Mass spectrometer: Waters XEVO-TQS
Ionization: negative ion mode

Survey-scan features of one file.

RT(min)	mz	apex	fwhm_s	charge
5.51	478.147	2.0e6	37	-
5.51	450.686	1.6e6	29	-
5.51	125.796	1.6e6	29	-
5.51	125.668	1.5e6	66	-
5.51	123.555	1.4e6	55	-
5.51	94.616	1.4e6	18	-
5.51	451.006	1.3e6	24	-
5.51	498.567	1.1e6	24	-
5.51	126.116	1.0e6	13	-
5.51	179.575	9.7e5	18	-
5.51	451.070	8.9e5	26	-
5.51	174.709	8.8e5	34	-
5.55	164.722	9.5e6	63	-
5.55	164.529	9.5e6	45	-
5.55	164.593	9.3e6	42	-
5.55	164.465	6.8e6	47	-
5.55	217.155	6.3e6	55	-
5.55	216.835	6.2e6	97	-
5.55	120.994	5.7e6	66	-
5.55	255.374	5.2e6	34	-
5.55	216.514	4.5e6	47	-
5.55	121.250	4.4e6	53	-
5.55	121.122	4.1e6	32	-
5.55	116.769	2.5e6	50	-
5.55	172.788	2.5e6	21	-
5.55	283.734	1.9e6	13	-
5.55	123.747	1.8e6	21	-
5.55	200.958	1.6e6	61	-
5.55	451.390	1.3e6	21	-
5.55	180.215	1.2e6	24	-
5.55	125.412	9.4e5	26	-
5.55	479.491	9.2e5	16	-
5.55	135.975	8.7e5	21	-
5.60	165.234	1.3e7	50	-
5.60	164.786	1.1e7	42	-
5.60	164.658	8.9e6	71	-
5.60	116.897	2.9e6	45	-
5.60	146.731	2.9e6	21	-
5.60	146.667	2.5e6	26	-
5.60	186.937	1.1e6	26	-
5.64	165.106	1.2e7	45	-
5.64	216.707	5.7e6	55	-
5.64	61.451	1.8e6	37	-
5.64	125.604	1.5e6	16	-
5.64	137.256	1.1e6	29	-
5.64	136.936	1.1e6	42	-
5.64	187.129	1.1e6	13	-
5.64	128.229	1.0e6	24	-
5.68	165.042	1.2e7	76	-
5.68	120.802	4.6e6	29	-
5.68	61.579	3.4e6	92	-
5.68	477.955	2.1e6	18	-
5.68	216.386	2.1e6	34	-
5.68	194.748	1.9e6	13	-
5.68	283.670	1.4e6	40	-
5.68	253.197	1.1e6	29	-
5.68	179.639	1.0e6	29	-
5.68	187.001	8.3e5	26	-
5.73	255.310	5.0e6	84	-
5.73	165.362	4.0e6	45	-
5.73	164.401	2.3e6	29	-
5.73	252.813	2.0e6	32	-
5.73	165.746	1.8e6	21	-
5.73	172.468	1.3e6	24	-
5.73	252.941	1.2e6	37	-
5.73	399.219	1.1e6	29	-
5.77	216.963	6.6e6	84	-
5.77	449.853	3.9e6	37	-
5.77	283.094	3.5e6	69	-
5.77	120.610	3.4e6	24	-
5.77	147.179	2.9e6	16	-
5.77	146.923	2.5e6	16	-
5.77	165.426	2.5e6	21	-
5.77	450.494	2.5e6	16	-
5.77	200.701	1.8e6	50	-
5.77	146.603	1.5e6	37	-
5.77	159.024	1.5e6	24	-
5.77	283.606	1.4e6	34	-
5.77	137.000	1.4e6	53	-
5.77	479.299	1.2e6	42	-
5.77	123.427	1.2e6	37	-
5.77	398.579	9.6e5	29	-
5.77	147.308	9.4e5	26	-
5.82	61.643	4.6e6	84	-
5.82	121.314	3.1e6	29	-
5.82	165.618	2.2e6	18	-
5.82	137.064	1.9e6	29	-
5.82	146.475	1.8e6	18	-
5.82	179.511	1.8e6	40	-
5.82	201.022	1.3e6	63	-
5.82	479.235	1.0e6	47	-
5.82	498.887	8.4e5	29	-
5.82	76.881	6.9e5	21	-
5.86	255.502	3.9e6	32	-
5.86	255.438	3.6e6	76	-
5.86	136.040	1.8e6	26	-
5.86	255.694	1.4e6	47	-
5.86	174.965	1.4e6	45	-
5.86	256.206	1.4e6	16	-
5.86	127.973	1.3e6	34	-
5.86	399.091	1.2e6	40	-
5.86	284.310	1.2e6	45	-
5.86	284.246	1.2e6	26	-
5.86	479.107	1.2e6	50	-
5.86	479.555	1.1e6	32	-
5.86	196.988	1.1e6	24	-
5.86	88.982	1.0e6	24	-
5.90	165.298	7.5e6	37	-
5.90	255.054	5.2e6	58	-
5.90	120.738	4.7e6	45	-
5.90	254.734	3.6e6	55	-
5.90	123.619	1.6e6	71	-
5.90	179.703	1.0e6	18	-
5.90	123.491	1.0e6	26	-
5.90	135.847	8.2e5	34	-
5.95	211.137	1.1e7	11	-
5.95	210.753	9.6e6	11	-
5.95	211.201	9.2e6	11	-
5.95	211.009	8.7e6	13	-
5.95	210.881	8.6e6	11	-
5.95	211.073	8.0e6	16	-
5.95	210.689	7.6e6	11	-
5.95	210.497	6.2e6	8	-
5.95	211.329	6.1e6	11	-
5.95	211.265	5.5e6	13	-
5.95	210.625	5.2e6	13	-
5.95	211.457	4.3e6	8	-
5.95	211.649	3.5e6	11	-
5.95	478.275	3.1e6	55	-
5.95	232.967	1.9e6	18	-
5.95	59.979	1.8e6	21	-
5.95	166.258	1.6e6	37	-
5.95	166.194	1.2e6	16	-
5.95	175.093	1.1e6	16	-
5.95	211.777	1.1e6	13	-
5.95	59.402	1.1e6	29	-
5.95	88.726	9.3e5	18	-
5.99	210.945	1.0e7	11	-
5.99	210.817	6.5e6	11	-
5.99	210.561	5.3e6	11	-
5.99	210.433	3.8e6	11	-
5.99	449.725	2.2e6	34	-
5.99	154.734	1.5e6	47	-
5.99	211.841	1.3e6	13	-
5.99	127.781	1.3e6	29	-
5.99	178.422	1.2e6	29	-
5.99	157.039	1.2e6	16	-
5.99	155.182	1.1e6	21	-
6.04	114.720	3.9e6	76	-
6.04	478.979	1.6e6	24	-
6.04	477.699	1.4e6	42	-
6.04	118.625	1.2e6	21	-
6.04	212.225	7.9e5	21	-
6.04	341.477	6.9e5	24	-
6.08	61.835	7.2e6	58	-
6.08	123.939	3.1e6	21	-
6.08	449.917	2.7e6	40	-
6.08	173.108	2.5e6	37	-
6.08	477.827	2.4e6	16	-
6.08	477.891	1.9e6	13	-
6.08	172.660	1.8e6	74	-
6.08	154.670	1.6e6	26	-
6.08	146.795	1.6e6	34	-
6.08	154.862	1.4e6	53	-
6.08	451.006	1.2e6	24	-
6.08	137.192	1.2e6	55	-
6.08	479.043	1.1e6	29	-
6.12	61.963	6.1e6	82	-
6.12	124.003	1.9e6	103	-
6.12	478.531	1.8e6	82	-
6.12	175.029	1.6e6	18	-
6.12	196.924	1.5e6	13	-
6.12	117.281	1.3e6	21	-
6.12	136.680	1.3e6	13	-
6.12	399.347	1.1e6	24	-
6.17	62.155	5.4e6	82	-
6.17	146.859	2.6e6	74	-
6.17	146.987	2.1e6	45	-
6.17	282.646	1.7e6	53	-
6.17	174.581	1.0e6	26	-
6.17	499.015	8.8e5	50	-
6.21	187.769	9.2e6	11	-
6.21	114.848	7.0e6	18	-
6.21	187.897	7.0e6	11	-
6.21	187.961	7.0e6	11	-
6.21	188.217	6.9e6	11	-
6.21	187.833	6.8e6	11	-
6.21	187.513	6.8e6	11	-
6.21	188.025	6.7e6	11	-
6.21	188.089	6.1e6	11	-
6.21	187.705	6.0e6	11	-
6.21	187.577	5.2e6	11	-
6.21	114.976	5.1e6	34	-
6.21	115.040	4.9e6	16	-
6.21	115.168	4.6e6	13	-
6.21	187.449	3.1e6	11	-
6.21	478.019	2.8e6	37	-
6.21	449.981	2.7e6	95	-
6.21	180.151	2.2e6	24	-
6.21	255.758	1.7e6	29	-
